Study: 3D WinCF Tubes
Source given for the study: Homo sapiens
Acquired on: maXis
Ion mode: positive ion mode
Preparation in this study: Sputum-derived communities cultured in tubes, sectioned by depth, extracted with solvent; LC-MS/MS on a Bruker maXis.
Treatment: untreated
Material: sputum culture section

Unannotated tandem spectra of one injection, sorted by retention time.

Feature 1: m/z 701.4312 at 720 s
645.371 Th, 100
184.073 Th, 73
646.377 Th, 41
228.153 Th, 13
631.495 Th, 13
647.393 Th, 13
319.224 Th, 13
335.214 Th, 12
633.496 Th, 11
104.101 Th, 11
372.095 Th, 11
559.573 Th, 11
162.046 Th, 11
360.040 Th, 11
503.309 Th, 10
221.085 Th, 10
313.042 Th, 10
335.250 Th, 10

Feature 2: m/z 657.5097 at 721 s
657.506 Th, 100
319.220 Th, 21
177.096 Th, 10
300.271 Th, 10
133.084 Th, 9
375.246 Th, 9
341.302 Th, 9
279.241 Th, 9
280.239 Th, 9
613.450 Th, 9
547.373 Th, 9
118.082 Th, 8
226.145 Th, 8
279.151 Th, 8
376.240 Th, 8
530.364 Th, 8
619.526 Th, 8
240.151 Th, 8

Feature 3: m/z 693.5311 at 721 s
693.537 Th, 100
97.094 Th, 26
511.267 Th, 23
690.609 Th, 19
691.523 Th, 16
307.190 Th, 16
691.467 Th, 16
549.489 Th, 16
233.115 Th, 16
252.243 Th, 16
285.101 Th, 15
623.390 Th, 15
624.386 Th, 15
87.041 Th, 13
275.164 Th, 13
674.011 Th, 13
576.368 Th, 13
690.721 Th, 13

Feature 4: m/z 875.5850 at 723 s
875.582 Th, 100
872.622 Th, 75
873.626 Th, 41
420.201 Th, 19
323.111 Th, 18
324.118 Th, 17
871.616 Th, 15
816.548 Th, 14
189.098 Th, 13
275.165 Th, 12
815.545 Th, 11
806.563 Th, 11
379.194 Th, 11
751.537 Th, 10
836.370 Th, 10
380.171 Th, 9
589.447 Th, 9
872.505 Th, 9

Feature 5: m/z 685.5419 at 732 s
239.051 Th, 100
313.128 Th, 38
577.368 Th, 37
221.041 Th, 30
240.057 Th, 28
295.117 Th, 24
177.052 Th, 23
277.103 Th, 20
253.103 Th, 19
211.058 Th, 18
297.132 Th, 18
241.071 Th, 18
425.253 Th, 17
149.057 Th, 17
239.084 Th, 17
280.263 Th, 16
165.056 Th, 14
229.066 Th, 14

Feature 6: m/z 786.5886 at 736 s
279.088 Th, 100
184.071 Th, 86
786.587 Th, 77
353.160 Th, 61
146.979 Th, 41
235.096 Th, 32
280.092 Th, 31
297.097 Th, 28
677.429 Th, 24
164.005 Th, 22
782.550 Th, 21
207.099 Th, 19
147.980 Th, 18
784.576 Th, 17
409.224 Th, 16
274.144 Th, 16
185.072 Th, 15
298.110 Th, 15

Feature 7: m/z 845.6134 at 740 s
845.612 Th, 100
843.609 Th, 36
780.556 Th, 32
577.519 Th, 28
480.329 Th, 17
777.546 Th, 17
722.486 Th, 16
778.555 Th, 16
206.136 Th, 15
786.481 Th, 15
162.994 Th, 15
368.999 Th, 15
842.692 Th, 15
225.114 Th, 14
783.418 Th, 14
196.981 Th, 14
779.528 Th, 14
125.085 Th, 14

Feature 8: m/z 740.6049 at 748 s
239.054 Th, 100
120.962 Th, 60
257.066 Th, 59
613.476 Th, 30
203.181 Th, 26
597.482 Th, 24
601.516 Th, 22
603.525 Th, 21
738.505 Th, 21
369.191 Th, 19
599.496 Th, 18
392.268 Th, 17
215.210 Th, 17
522.388 Th, 17
445.868 Th, 15
258.069 Th, 15
160.116 Th, 14
257.112 Th, 14

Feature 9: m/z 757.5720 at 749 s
184.072 Th, 100
757.572 Th, 33
299.065 Th, 26
355.068 Th, 11
281.049 Th, 8
415.039 Th, 8
503.111 Th, 8
185.075 Th, 7
360.028 Th, 7
225.043 Th, 7
504.114 Th, 7
359.033 Th, 7
691.523 Th, 6
416.036 Th, 6
429.089 Th, 6
356.080 Th, 6
167.057 Th, 6
430.085 Th, 6

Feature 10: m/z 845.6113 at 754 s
845.607 Th, 100
279.083 Th, 22
843.651 Th, 14
782.564 Th, 13
184.072 Th, 10
785.594 Th, 10
297.096 Th, 9
596.379 Th, 8
842.648 Th, 8
351.205 Th, 8
522.357 Th, 8
780.572 Th, 7
51.014 Th, 7
330.035 Th, 7
633.509 Th, 7
717.086 Th, 7
281.103 Th, 7
498.844 Th, 7

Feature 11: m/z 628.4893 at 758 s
560.500 Th, 100
561.505 Th, 52
562.508 Th, 11
314.280 Th, 6
585.539 Th, 5
596.539 Th, 5
223.211 Th, 5
560.626 Th, 5
136.123 Th, 5
562.579 Th, 5
446.719 Th, 4
496.374 Th, 4
559.932 Th, 4
87.974 Th, 4
217.106 Th, 4
261.152 Th, 4
558.358 Th, 4
564.594 Th, 4

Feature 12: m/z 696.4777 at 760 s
560.501 Th, 100
561.505 Th, 52
253.071 Th, 21
562.504 Th, 15
153.049 Th, 11
560.592 Th, 10
101.071 Th, 9
106.964 Th, 7
181.123 Th, 7
207.072 Th, 6
579.514 Th, 6
576.513 Th, 6
621.929 Th, 6
135.040 Th, 6
303.156 Th, 6
633.599 Th, 5
152.116 Th, 5
249.242 Th, 5

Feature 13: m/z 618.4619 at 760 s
560.502 Th, 100
561.502 Th, 52
562.502 Th, 18
80.946 Th, 16
616.578 Th, 15
359.063 Th, 14
121.058 Th, 13
148.059 Th, 13
573.376 Th, 11
353.182 Th, 11
417.854 Th, 10
302.057 Th, 10
110.057 Th, 10
559.543 Th, 10
371.101 Th, 10
350.003 Th, 10
615.692 Th, 9
280.227 Th, 9

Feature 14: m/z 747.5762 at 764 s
747.573 Th, 100
745.558 Th, 37
635.449 Th, 13
184.071 Th, 12
206.887 Th, 12
560.499 Th, 11
523.421 Th, 11
744.588 Th, 10
479.426 Th, 10
99.076 Th, 10
194.999 Th, 9
650.461 Th, 9
634.447 Th, 9
337.268 Th, 8
209.100 Th, 8
109.098 Th, 8
310.283 Th, 8
479.204 Th, 7

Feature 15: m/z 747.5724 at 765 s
747.574 Th, 100
745.557 Th, 26
635.449 Th, 14
184.071 Th, 9
241.073 Th, 9
419.228 Th, 9
690.732 Th, 9
620.516 Th, 8
80.947 Th, 8
217.100 Th, 7
167.087 Th, 7
342.020 Th, 7
393.186 Th, 7
210.130 Th, 6
432.090 Th, 6
209.100 Th, 6
745.770 Th, 6
249.182 Th, 6

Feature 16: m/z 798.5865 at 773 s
798.585 Th, 100
118.086 Th, 12
181.046 Th, 12
254.072 Th, 12
264.267 Th, 11
686.454 Th, 10
737.466 Th, 9
561.503 Th, 9
349.152 Th, 9
175.130 Th, 8
117.086 Th, 8
164.010 Th, 8
348.137 Th, 8
302.209 Th, 8
293.108 Th, 8
328.142 Th, 8
271.085 Th, 7
345.206 Th, 7

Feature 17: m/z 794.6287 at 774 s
348.145 Th, 100
258.146 Th, 64
349.145 Th, 44
404.214 Th, 37
286.139 Th, 35
608.408 Th, 32
302.141 Th, 31
293.096 Th, 29
181.047 Th, 28
663.455 Th, 28
790.533 Th, 27
735.473 Th, 25
422.231 Th, 23
478.280 Th, 23
697.620 Th, 23
561.497 Th, 23
327.145 Th, 22
136.079 Th, 22

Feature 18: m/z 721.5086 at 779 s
685.437 Th, 100
184.074 Th, 16
666.495 Th, 14
551.336 Th, 14
577.508 Th, 14
607.402 Th, 14
123.113 Th, 10
272.975 Th, 8
543.495 Th, 8
579.523 Th, 7
87.058 Th, 7
247.166 Th, 7
224.164 Th, 7
235.052 Th, 7
111.040 Th, 7
721.509 Th, 7
164.924 Th, 7
242.170 Th, 7

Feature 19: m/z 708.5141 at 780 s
607.394 Th, 100
663.455 Th, 89
551.329 Th, 75
495.266 Th, 74
664.460 Th, 59
608.395 Th, 41
552.334 Th, 41
496.270 Th, 21
705.514 Th, 21
665.466 Th, 20
184.074 Th, 19
439.206 Th, 19
554.341 Th, 13
704.524 Th, 11
551.417 Th, 11
706.585 Th, 10
553.328 Th, 10
90.060 Th, 10

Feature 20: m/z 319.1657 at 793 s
319.165 Th, 100
213.111 Th, 36
237.109 Th, 24
238.110 Th, 13
236.106 Th, 12
263.113 Th, 12
184.887 Th, 8
212.106 Th, 8
136.091 Th, 7
168.109 Th, 7
278.136 Th, 6
171.120 Th, 6
258.094 Th, 6
302.143 Th, 6
234.107 Th, 6
272.182 Th, 6
109.070 Th, 6
142.175 Th, 6
